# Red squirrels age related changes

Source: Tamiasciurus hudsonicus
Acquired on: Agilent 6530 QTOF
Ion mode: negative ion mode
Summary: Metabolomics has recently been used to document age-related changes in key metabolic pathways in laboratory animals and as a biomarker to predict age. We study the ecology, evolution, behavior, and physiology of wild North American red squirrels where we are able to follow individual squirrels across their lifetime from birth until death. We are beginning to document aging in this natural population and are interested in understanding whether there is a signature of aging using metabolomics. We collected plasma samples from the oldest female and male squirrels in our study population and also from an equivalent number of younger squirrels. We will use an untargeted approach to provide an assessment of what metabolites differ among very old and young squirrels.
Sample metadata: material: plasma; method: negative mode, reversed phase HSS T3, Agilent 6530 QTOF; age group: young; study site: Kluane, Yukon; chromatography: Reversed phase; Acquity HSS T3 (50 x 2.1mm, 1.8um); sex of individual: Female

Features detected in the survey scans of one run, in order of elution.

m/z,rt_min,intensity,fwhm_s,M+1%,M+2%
225.060,3.33,1.1e3,25,-,-
207.931,3.36,1.1e3,60,-,-
276.063,3.37,2.2e3,8,-,-
254.079,3.38,3.8e3,8,16,31
286.091,3.38,3.7e3,8,15,-
176.038,3.44,2.5e3,10,-,-
164.933,3.48,1.6e3,11,-,-
174.956,3.51,5.1e3,59,-,-
164.936,3.54,1.4e3,5,-,-
242.938,3.57,1.3e3,3,-,-
185.043,3.57,3.0e3,5,-,-
175.012,3.58,2.6e3,6,-,-
224.990,3.60,1.2e3,6,-,-
229.003,3.60,1.2e3,4,-,-
235.019,3.60,1.2e3,4,-,-
203.010,3.61,4.7e3,8,-,-
285.095,3.61,3.3e3,4,-,-
71.051,3.61,1.2e3,6,-,-
217.031,3.61,1.2e3,4,-,-
213.037,3.62,5.8e3,8,-,-
335.071,3.62,2.2e3,6,-,-
288.061,3.62,1.7e3,4,-,-
253.119,3.62,5.6e3,4,17,-
393.104,3.62,3.4e3,8,-,-
395.099,3.62,1.6e3,8,37,-
329.053,3.62,1.4e3,7,-,-
343.125,3.62,1.3e3,5,-,-
289.095,3.62,1.2e3,3,-,-
301.064,3.63,1.5e3,3,-,-
217.026,3.63,1.4e3,3,-,-
183.024,3.63,1.4e3,8,-,-
205.009,3.65,1.6e3,9,-,-
497.069,3.65,1.2e3,8,32,-
313.090,3.66,4.6e3,7,-,-
181.027,3.66,4.0e3,8,-,-
189.076,3.66,1.3e3,7,-,-
841.305,3.67,4.4e3,6,59,61
101.061,3.67,2.6e3,7,-,-
127.040,3.67,2.6e3,7,-,-
265.034,3.67,1.9e3,8,-,-
577.188,3.67,1.8e3,7,47,79
869.264,3.67,1.3e3,6,-,-
83.051,3.67,5.0e3,7,-,-
243.051,3.67,4.0e3,6,-,-
870.258,3.67,3.4e3,6,55,66
839.307,3.67,2.6e3,6,63,-
249.087,3.67,2.3e3,8,24,42
651.203,3.67,2.1e3,6,43,44
487.112,3.67,1.9e3,8,-,-
665.181,3.67,1.8e3,5,41,95
702.146,3.67,1.5e3,8,-,-
497.139,3.67,1.4e3,9,-,-
323.028,3.67,1.3e3,6,-,-
493.120,3.67,1.1e3,7,-,-
433.146,3.68,4.6e3,6,25,-
655.224,3.68,2.7e3,6,38,107
387.089,3.68,2.6e3,7,29,-
116.052,3.68,2.2e3,6,-,-
491.119,3.68,1.8e3,8,-,-
649.209,3.68,1.8e3,6,46,-
204.210,3.68,1.5e3,3,-,-
191.020,3.68,1.3e3,5,-,-
659.218,3.68,1.3e3,6,32,-
272.074,3.69,2.4e3,10,-,-
868.264,3.69,2.2e3,6,-,-
497.133,3.69,1.5e3,5,-,-
499.065,3.69,1.4e3,9,-,-
489.109,3.70,2.2e3,8,31,-
301.066,3.70,1.7e3,7,-,-
499.130,3.70,1.4e3,8,-,-
299.071,3.71,3.3e3,10,-,-
61.989,3.71,1.5e3,9,-,-
144.066,3.71,1.2e3,7,-,-
333.039,3.72,1.7e3,11,-,-
273.065,3.72,5.6e3,10,-,-
253.061,3.72,3.8e3,6,-,-
333.042,3.72,1.8e3,5,-,-
339.057,3.73,1.9e3,6,-,-
328.955,3.73,1.3e3,6,-,-
330.952,3.73,1.2e3,5,-,-
382.102,3.74,2.6e3,6,-,-
161.045,3.76,2.1e3,127,-,-
217.031,3.76,1.3e3,14,-,-
131.071,3.77,1.6e3,4,-,-
375.181,3.77,4.4e3,5,18,32
197.023,3.78,1.4e3,12,-,-
164.931,3.78,1.2e3,7,-,-
430.135,3.91,1.8e3,8,35,-
164.932,3.92,1.7e3,23,-,-
239.011,3.92,1.6e3,8,-,-
249.038,3.93,2.6e3,7,-,-
400.162,3.94,1.8e3,4,-,-
473.195,3.95,2.0e3,3,30,40
308.135,3.95,1.4e3,3,-,-
264.110,3.96,4.2e3,4,-,-
473.191,3.96,1.9e3,5,31,40
332.098,3.96,1.2e3,5,-,-
281.101,3.97,3.2e3,6,19,-
131.071,3.98,1.3e3,6,-,-
224.054,4.03,1.5e3,6,-,-
